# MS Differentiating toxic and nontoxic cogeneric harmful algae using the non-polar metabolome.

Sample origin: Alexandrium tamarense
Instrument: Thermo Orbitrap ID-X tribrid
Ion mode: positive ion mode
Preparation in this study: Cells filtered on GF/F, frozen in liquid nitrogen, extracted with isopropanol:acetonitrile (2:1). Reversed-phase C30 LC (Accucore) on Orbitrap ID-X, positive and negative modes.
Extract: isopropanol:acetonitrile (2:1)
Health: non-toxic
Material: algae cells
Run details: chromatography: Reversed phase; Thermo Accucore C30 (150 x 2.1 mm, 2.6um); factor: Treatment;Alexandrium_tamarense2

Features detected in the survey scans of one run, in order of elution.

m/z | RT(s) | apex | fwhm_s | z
846.609 | 270 | 1.9e6 | 5 | 1
694.541 | 270 | 1.7e6 | 4 | 1
1197.924 | 270 | 1.4e6 | 3 | 1
851.564 | 270 | 1.1e6 | 3 | -
597.449 | 270 | 1.1e6 | 3 | 1
673.480 | 270 | 6.5e5 | 3 | -
1224.971 | 271 | 1.3e6 | 3 | 1
687.496 | 271 | 9.0e5 | 6 | 1
922.677 | 271 | 7.4e5 | 3 | -
1273.955 | 271 | 7.1e5 | 3 | 1
923.680 | 271 | 7.0e5 | 4 | -
668.525 | 271 | 3.4e6 | 6 | 1
1221.924 | 271 | 3.2e6 | 4 | 1
651.438 | 271 | 2.9e6 | 7 | 1
640.530 | 272 | 4.3e6 | 4 | 1
750.585 | 272 | 2.6e6 | 6 | -
569.456 | 272 | 1.5e6 | 6 | 1
850.617 | 272 | 3.5e6 | 4 | 1
385.274 | 272 | 2.2e6 | 4 | -
1243.988 | 272 | 1.6e6 | 6 | -
780.577 | 272 | 1.6e6 | 4 | 1
676.572 | 272 | 1.0e6 | 4 | 1
632.544 | 272 | 9.3e5 | 6 | 1
293.226 | 272 | 6.5e5 | 4 | -
720.562 | 273 | 4.0e6 | 5 | 1
587.467 | 273 | 1.4e6 | 6 | 1
1363.060 | 273 | 9.5e5 | 4 | 1
725.518 | 273 | 7.7e5 | 4 | -
1216.969 | 273 | 6.6e5 | 7 | 1
814.619 | 273 | 4.4e6 | 2 | 1
872.603 | 273 | 2.0e6 | 2 | 1
311.237 | 273 | 1.8e6 | 4 | -
772.572 | 273 | 1.5e6 | 3 | -
678.509 | 273 | 1.3e6 | 2 | 1
173.448 | 273 | 1.3e6 | 5 | -
313.274 | 273 | 1.3e6 | 6 | -
730.583 | 273 | 1.0e6 | 5 | -
618.509 | 273 | 9.1e5 | 5 | 1
397.415 | 273 | 9.0e5 | 3 | -
1242.984 | 274 | 2.3e6 | 6 | -
751.589 | 274 | 1.2e6 | 6 | -
173.449 | 275 | 9.3e5 | 4 | -
536.467 | 275 | 6.5e5 | 3 | -
972.692 | 275 | 9.2e5 | 4 | 1
790.560 | 275 | 7.8e5 | 4 | 1
1244.991 | 275 | 7.6e5 | 6 | -
756.598 | 276 | 2.3e6 | 4 | 1
424.451 | 276 | 1.8e6 | 5 | 1
339.289 | 276 | 1.1e6 | 5 | 1
610.184 | 276 | 4.4e6 | 5 | 1
578.514 | 276 | 7.1e5 | 4 | 1
706.541 | 277 | 1.3e6 | 4 | 1
774.609 | 277 | 1.1e6 | 4 | 1
702.588 | 277 | 6.5e5 | 3 | 1
1274.959 | 277 | 6.3e5 | 3 | 1
1129.685 | 277 | 4.9e6 | 5 | 1
780.635 | 277 | 1.0e6 | 6 | 1
830.593 | 278 | 2.5e6 | 4 | 1
661.480 | 278 | 2.5e6 | 6 | 1
684.556 | 278 | 1.9e6 | 5 | 1
908.661 | 278 | 6.3e5 | 3 | 1
900.671 | 278 | 1.1e6 | 5 | 1
858.624 | 278 | 8.4e5 | 4 | 1
806.614 | 279 | 2.6e6 | 4 | 1
784.588 | 279 | 1.3e6 | 5 | 1
761.512 | 279 | 9.4e5 | 5 | 1
762.624 | 279 | 8.8e5 | 4 | 1
638.535 | 279 | 7.8e5 | 4 | 1
914.687 | 279 | 6.6e5 | 5 | 1
811.570 | 279 | 6.3e5 | 4 | 1
478.389 | 280 | 1.1e6 | 10 | -
660.556 | 280 | 8.9e5 | 6 | 1
715.530 | 280 | 7.5e5 | 4 | 1
934.677 | 281 | 1.6e6 | 4 | 1
637.480 | 281 | 1.5e6 | 6 | 1
1004.755 | 281 | 9.9e5 | 4 | 1
1042.771 | 281 | 9.4e5 | 6 | 1
962.708 | 281 | 7.7e5 | 4 | 1
1028.755 | 281 | 1.4e6 | 7 | 1
986.708 | 281 | 9.5e5 | 6 | 1
704.523 | 281 | 7.2e5 | 6 | 1
550.629 | 282 | 5.4e6 | 5 | 1
958.677 | 282 | 2.1e6 | 6 | 1
649.588 | 282 | 8.9e5 | 4 | 1
691.635 | 282 | 7.3e5 | 4 | 1
626.512 | 283 | 2.5e6 | 4 | 1
530.478 | 283 | 1.7e6 | 4 | 1
1138.956 | 283 | 7.6e5 | 4 | 1
392.288 | 283 | 6.6e5 | 17 | -
1047.878 | 283 | 5.4e6 | 4 | 1
949.605 | 283 | 3.0e6 | 4 | 1
749.677 | 283 | 2.0e6 | 6 | 1
495.441 | 283 | 1.0e6 | 4 | 1
1076.635 | 283 | 7.0e5 | 6 | 1
607.491 | 284 | 9.4e5 | 5 | 1
603.485 | 284 | 6.3e5 | 5 | -
987.904 | 284 | 8.9e5 | 3 | 1
706.541 | 284 | 7.6e5 | 6 | 1
965.922 | 284 | 7.0e5 | 4 | 1
647.539 | 284 | 6.9e5 | 4 | 1
689.586 | 284 | 6.6e5 | 4 | 1
780.575 | 285 | 2.3e6 | 5 | 1
775.693 | 285 | 1.9e6 | 6 | 1
475.460 | 285 | 1.5e6 | 4 | 1
602.482 | 286 | 1.8e6 | 4 | -
1123.909 | 286 | 1.4e6 | 3 | 1
898.656 | 286 | 6.6e5 | 9 | -
830.651 | 286 | 8.9e5 | 5 | 1
993.053 | 286 | 7.2e5 | 4 | 1
498.536 | 287 | 3.2e6 | 6 | 1
716.583 | 287 | 1.1e6 | 6 | 1
497.515 | 287 | 9.4e5 | 5 | 1
1063.935 | 287 | 8.5e5 | 4 | 1
777.549 | 287 | 7.3e5 | 4 | 1
1117.985 | 287 | 3.6e6 | 4 | 1
1041.953 | 287 | 3.4e6 | 4 | 1
772.594 | 287 | 3.2e6 | 5 | 1
634.541 | 287 | 2.6e6 | 4 | 1
665.514 | 287 | 2.6e6 | 4 | 1
526.567 | 287 | 1.3e6 | 6 | 1
693.507 | 287 | 1.1e6 | 6 | 1
688.551 | 288 | 4.6e6 | 6 | 1
589.483 | 288 | 3.8e6 | 4 | 1
843.755 | 288 | 2.3e6 | 6 | 1
571.472 | 288 | 2.3e6 | 3 | 1
337.274 | 288 | 1.3e6 | 4 | 1
313.274 | 288 | 1.2e6 | 5 | 1
806.591 | 288 | 4.6e6 | 5 | 1
1199.940 | 288 | 2.8e6 | 4 | 1
1275.972 | 288 | 2.3e6 | 4 | 1
647.503 | 288 | 1.0e6 | 4 | 1
703.470 | 288 | 9.1e5 | 4 | 1
1352.003 | 288 | 8.1e5 | 4 | 1
627.439 | 288 | 7.3e5 | 6 | -
721.646 | 288 | 6.9e5 | 4 | 1
1268.956 | 289 | 2.1e6 | 4 | 1
1344.987 | 289 | 1.8e6 | 4 | 1
618.509 | 289 | 1.7e6 | 6 | 1
931.964 | 289 | 1.0e6 | 3 | 1
814.619 | 289 | 8.1e5 | 6 | -
1067.969 | 289 | 7.8e5 | 3 | 1
173.448 | 289 | 7.0e5 | 4 | -
617.550 | 289 | 7.0e5 | 4 | -
776.550 | 289 | 6.7e5 | 3 | -
315.232 | 289 | 6.3e5 | 9 | -
566.598 | 289 | 3.2e6 | 4 | 1
747.662 | 290 | 4.3e6 | 6 | 1
1225.956 | 290 | 2.3e6 | 4 | 1
580.614 | 290 | 1.5e6 | 6 | 1
840.587 | 290 | 1.1e6 | 4 | 1
1301.987 | 290 | 8.3e5 | 3 | 1
615.498 | 291 | 2.8e6 | 4 | 1
1294.971 | 291 | 4.1e6 | 4 | 1
736.543 | 291 | 3.9e6 | 6 | 1
660.556 | 291 | 3.2e6 | 6 | 1
1141.940 | 291 | 2.0e6 | 5 | 1
597.488 | 291 | 1.5e6 | 4 | 1
685.436 | 292 | 1.9e6 | 6 | -
707.491 | 292 | 1.4e6 | 6 | -
1102.849 | 292 | 9.2e5 | 5 | -
339.289 | 292 | 8.4e5 | 6 | -
568.494 | 292 | 7.9e5 | 4 | 1
173.449 | 292 | 7.3e5 | 3 | -
1398.990 | 292 | 6.7e5 | 4 | 1
1370.958 | 292 | 3.9e6 | 4 | 1
1299.927 | 292 | 1.2e6 | 4 | 1
1251.972 | 293 | 2.2e6 | 5 | 1
813.585 | 293 | 1.7e6 | 4 | 1
722.527 | 293 | 6.9e5 | 5 | 1
702.567 | 293 | 1.4e6 | 5 | 1
707.522 | 293 | 8.8e5 | 3 | -
934.677 | 293 | 8.3e5 | 6 | 1
1004.755 | 293 | 8.2e5 | 4 | 1
557.454 | 293 | 7.5e5 | 3 | 1
656.582 | 293 | 6.9e5 | 8 | -
763.527 | 294 | 2.5e6 | 4 | 1
552.499 | 294 | 7.7e5 | 6 | 1
786.603 | 294 | 2.5e6 | 3 | 1
856.609 | 294 | 1.1e6 | 4 | 1
926.687 | 294 | 8.7e5 | 5 | 1
732.556 | 295 | 3.9e6 | 5 | 1
1030.771 | 295 | 1.7e6 | 6 | 1
644.561 | 295 | 1.5e6 | 4 | 1
614.514 | 295 | 9.2e5 | 4 | 1
737.512 | 295 | 7.6e5 | 6 | 1
988.724 | 295 | 7.3e5 | 8 | 1
540.499 | 295 | 6.3e5 | 4 | 1
589.502 | 296 | 3.8e6 | 5 | 1
565.423 | 296 | 2.9e6 | 5 | 1
960.692 | 296 | 1.4e6 | 8 | 1
1044.786 | 296 | 9.5e5 | 7 | 1
255.174 | 296 | 8.9e5 | 5 | 1
633.507 | 297 | 1.1e6 | 9 | -
778.560 | 297 | 1.0e6 | 6 | 1
1068.786 | 297 | 9.4e5 | 6 | 1
416.373 | 297 | 6.5e5 | 17 | -
588.520 | 297 | 1.4e6 | 4 | 1
593.475 | 297 | 9.8e5 | 4 | 1
553.483 | 297 | 7.1e5 | 4 | 1
1012.724 | 297 | 6.6e5 | 6 | 1
436.342 | 298 | 1.4e6 | 17 | 1
694.541 | 298 | 7.3e5 | 5 | 1
587.465 | 298 | 4.9e6 | 4 | 1
644.525 | 298 | 1.9e6 | 6 | 1
984.692 | 298 | 1.8e6 | 5 | 1
1151.940 | 298 | 1.4e6 | 3 | 1
547.472 | 298 | 1.2e6 | 5 | 1
1054.771 | 298 | 1.2e6 | 5 | 1
392.288 | 298 | 6.7e5 | 14 | 1
780.575 | 299 | 1.4e6 | 5 | 1
479.494 | 300 | 3.5e6 | 5 | 1
804.575 | 300 | 1.6e6 | 5 | 1
786.646 | 300 | 1.2e6 | 5 | 1
670.541 | 300 | 1.1e6 | 5 | 1
811.546 | 300 | 6.9e5 | 5 | 1
1225.956 | 300 | 6.8e5 | 4 | 1
770.651 | 300 | 4.4e6 | 4 | 1
747.661 | 300 | 1.8e6 | 5 | 1
566.598 | 300 | 1.6e6 | 6 | 1
580.614 | 300 | 1.0e6 | 6 | 1
789.564 | 300 | 7.8e5 | 5 | 1
639.498 | 300 | 6.3e5 | 6 | 1
710.572 | 301 | 3.8e6 | 5 | 1
684.556 | 301 | 3.5e6 | 8 | 1
666.640 | 301 | 8.2e5 | 6 | 1
617.550 | 301 | 6.7e5 | 5 | 1
1325.987 | 302 | 6.3e5 | 3 | 1
856.609 | 302 | 6.3e5 | 5 | -
760.588 | 303 | 7.7e5 | 5 | 1
631.549 | 304 | 1.9e6 | 7 | -
733.560 | 304 | 1.9e6 | 7 | 1
1275.971 | 304 | 8.7e5 | 3 | 1
287.201 | 304 | 5.1e6 | 7 | 1
692.619 | 305 | 2.3e6 | 4 | 1
622.541 | 305 | 1.8e6 | 4 | 1
644.561 | 305 | 1.7e6 | 8 | 1
313.274 | 305 | 1.6e6 | 5 | 1
628.551 | 305 | 1.4e6 | 4 | 1
650.572 | 305 | 1.3e6 | 4 | 1
660.556 | 305 | 4.7e6 | 6 | 1
630.546 | 305 | 4.3e6 | 7 | -
615.498 | 305 | 3.6e6 | 4 | -
1251.971 | 305 | 3.4e6 | 4 | 1
706.635 | 305 | 1.6e6 | 4 | 1
597.488 | 305 | 1.5e6 | 4 | 1
255.174 | 305 | 9.7e5 | 6 | 1
640.566 | 305 | 7.4e5 | 7 | -
832.609 | 306 | 1.8e6 | 4 | 1
586.483 | 306 | 9.7e5 | 9 | 1
902.687 | 306 | 8.6e5 | 5 | 1
653.454 | 306 | 8.5e5 | 6 | 1
1024.724 | 306 | 7.9e5 | 4 | 1
928.724 | 306 | 7.4e5 | 5 | 1
774.601 | 306 | 7.3e5 | 5 | 1
916.703 | 306 | 7.2e5 | 4 | 1
696.650 | 306 | 6.2e5 | 4 | 1
705.468 | 307 | 7.3e5 | 6 | 1
478.389 | 307 | 1.2e6 | 21 | -
936.692 | 308 | 2.2e6 | 5 | 1
1277.987 | 308 | 1.1e6 | 4 | 1
566.514 | 308 | 8.5e5 | 6 | 1
800.617 | 308 | 8.2e5 | 5 | -
641.514 | 308 | 6.3e5 | 6 | -
663.496 | 309 | 3.7e6 | 6 | 1
1006.771 | 309 | 2.2e6 | 4 | 1
686.572 | 309 | 1.7e6 | 5 | 1
964.724 | 309 | 1.4e6 | 4 | 1
1020.786 | 309 | 1.4e6 | 4 | 1
620.682 | 309 | 6.4e5 | 6 | 1
735.661 | 309 | 3.0e6 | 5 | 1
703.602 | 310 | 2.8e6 | 5 | 1
717.618 | 310 | 1.9e6 | 4 | 1
616.497 | 311 | 3.2e6 | 5 | 1
693.578 | 311 | 1.2e6 | 4 | 1
661.555 | 311 | 2.0e6 | 4 | 1
812.619 | 311 | 2.0e6 | 4 | 1
789.543 | 311 | 1.7e6 | 4 | 1
761.677 | 312 | 2.6e6 | 7 | 1
952.702 | 313 | 1.6e6 | 4 | 1
966.718 | 313 | 1.0e6 | 4 | 1
729.618 | 313 | 9.6e5 | 4 | 1
582.509 | 313 | 8.2e5 | 6 | 1
1056.786 | 313 | 3.0e6 | 4 | 1
1070.802 | 313 | 2.0e6 | 4 | 1
1014.739 | 313 | 1.9e6 | 4 | 1
910.656 | 313 | 1.1e6 | 4 | 1
587.465 | 313 | 8.5e5 | 5 | -
741.575 | 314 | 1.7e6 | 5 | 1
678.614 | 314 | 1.3e6 | 5 | 1
720.661 | 314 | 7.8e5 | 6 | 1
589.494 | 314 | 7.3e5 | 4 | 1
986.708 | 314 | 5.6e6 | 4 | 1
882.624 | 314 | 2.7e6 | 5 | 1
624.640 | 314 | 1.6e6 | 4 | 1
655.539 | 314 | 1.4e6 | 5 | 1
642.513 | 314 | 1.4e6 | 6 | 1
582.593 | 314 | 8.2e5 | 4 | 1
566.514 | 315 | 1.8e6 | 4 | 1
638.656 | 315 | 1.2e6 | 4 | 1
607.541 | 315 | 1.1e6 | 6 | -
884.661 | 315 | 7.9e5 | 4 | 1
1068.669 | 315 | 7.4e5 | 4 | 1
537.535 | 315 | 4.6e6 | 4 | 1
538.483 | 315 | 3.7e6 | 4 | 1
521.456 | 315 | 2.8e6 | 4 | 1
567.438 | 315 | 2.6e6 | 5 | 1
293.248 | 315 | 1.5e6 | 3 | 1
681.468 | 315 | 9.3e5 | 5 | 1
173.133 | 315 | 7.1e5 | 5 | -
257.190 | 316 | 4.6e6 | 5 | 1
636.556 | 316 | 4.4e6 | 5 | 1
239.179 | 316 | 3.5e6 | 4 | 1
1199.016 | 316 | 2.9e6 | 3 | 1
1010.708 | 316 | 2.2e6 | 4 | 1
313.274 | 316 | 2.1e6 | 3 | 1
335.258 | 316 | 2.0e6 | 5 | 1
629.454 | 316 | 1.7e6 | 4 | 1
794.591 | 316 | 1.3e6 | 5 | 1
588.499 | 316 | 1.2e6 | 4 | 1
832.609 | 316 | 1.1e6 | 4 | 1
900.672 | 316 | 9.5e5 | 6 | -
874.677 | 316 | 8.2e5 | 4 | 1
652.532 | 316 | 7.6e5 | 5 | 1
624.556 | 317 | 1.9e6 | 5 | 1
271.242 | 317 | 6.5e5 | 4 | -
792.575 | 318 | 3.5e6 | 5 | 1
799.604 | 318 | 1.0e6 | 4 | -
173.449 | 318 | 6.3e5 | 4 | -
1500.029 | 318 | 1.8e6 | 4 | 1
1482.018 | 318 | 9.5e5 | 4 | 1
1545.087 | 318 | 6.5e5 | 4 | 1
912.539 | 319 | 4.0e6 | 5 | 1
659.572 | 319 | 2.7e6 | 5 | 1
1522.011 | 319 | 2.0e6 | 4 | 1
999.644 | 319 | 1.1e6 | 4 | 1
894.528 | 319 | 9.6e5 | 6 | 1
1010.658 | 319 | 3.7e6 | 4 | 1
931.520 | 319 | 3.2e6 | 4 | 1
1088.834 | 319 | 2.5e6 | 4 | 1
1818.067 | 319 | 1.7e6 | 3 | 1
1229.987 | 319 | 1.5e6 | 3 | 1
617.514 | 319 | 1.0e6 | 6 | 1
639.496 | 320 | 2.7e6 | 4 | 1
954.595 | 320 | 1.3e6 | 4 | 1
1548.027 | 320 | 7.2e5 | 3 | 1
950.687 | 320 | 1.2e6 | 13 | -
662.572 | 320 | 1.1e6 | 4 | 1
732.578 | 320 | 1.1e6 | 5 | 1
599.504 | 320 | 8.7e5 | 5 | 1
952.703 | 321 | 6.8e5 | 3 | 1
966.718 | 321 | 6.5e5 | 4 | 1
646.577 | 321 | 2.4e6 | 6 | 1
788.619 | 321 | 9.7e5 | 4 | 1
1280.003 | 321 | 8.3e5 | 3 | 1
1573.030 | 321 | 7.9e5 | 3 | 1
1253.987 | 321 | 7.2e5 | 3 | 1
632.561 | 322 | 5.7e6 | 4 | 1
765.543 | 322 | 9.1e5 | 4 | 1
949.675 | 322 | 9.0e5 | 11 | -
883.628 | 322 | 8.6e5 | 5 | -
898.656 | 323 | 6.3e5 | 17 | -
613.624 | 323 | 1.7e6 | 4 | 1
719.594 | 323 | 1.7e6 | 5 | 1
564.535 | 323 | 1.2e6 | 6 | -
679.470 | 324 | 2.0e6 | 7 | 1
735.661 | 324 | 1.6e6 | 5 | 1
951.690 | 324 | 9.7e5 | 20 | -
702.547 | 324 | 8.7e5 | 7 | -
545.456 | 324 | 6.7e5 | 4 | 1
962.708 | 324 | 1.2e6 | 7 | 1
924.693 | 324 | 1.2e6 | 7 | 1
1202.990 | 324 | 1.2e6 | 4 | 1
762.680 | 324 | 6.7e5 | 7 | -
861.664 | 324 | 6.5e5 | 5 | -
907.522 | 325 | 2.4e6 | 6 | -
928.533 | 325 | 2.1e6 | 5 | 1
311.237 | 325 | 1.7e6 | 7 | 1
1566.039 | 325 | 1.4e6 | 4 | 1
776.583 | 325 | 6.7e5 | 4 | -
632.525 | 326 | 4.1e6 | 7 | 1
924.525 | 326 | 2.3e6 | 4 | -
666.505 | 326 | 8.1e5 | 5 | -
1012.637 | 326 | 7.6e5 | 4 | 1
385.274 | 326 | 2.2e6 | 7 | 1
860.661 | 326 | 9.2e5 | 4 | -
1026.653 | 326 | 7.7e5 | 6 | 1
782.593 | 327 | 4.9e6 | 4 | 1
693.614 | 327 | 2.2e6 | 6 | 1
997.588 | 327 | 1.4e6 | 5 | 1
779.565 | 327 | 1.3e6 | 4 | 1
1592.055 | 327 | 8.6e5 | 3 | 1
901.675 | 327 | 6.8e5 | 6 | -
1330.018 | 327 | 5.8e6 | 5 | 1
1325.063 | 327 | 4.8e6 | 3 | 1
923.553 | 327 | 4.7e6 | 4 | 1
756.578 | 327 | 1.4e6 | 4 | 1
948.671 | 327 | 1.2e6 | 10 | -
173.449 | 327 | 1.1e6 | 6 | -
996.582 | 327 | 1.0e6 | 7 | -
452.483 | 327 | 9.7e5 | 4 | -
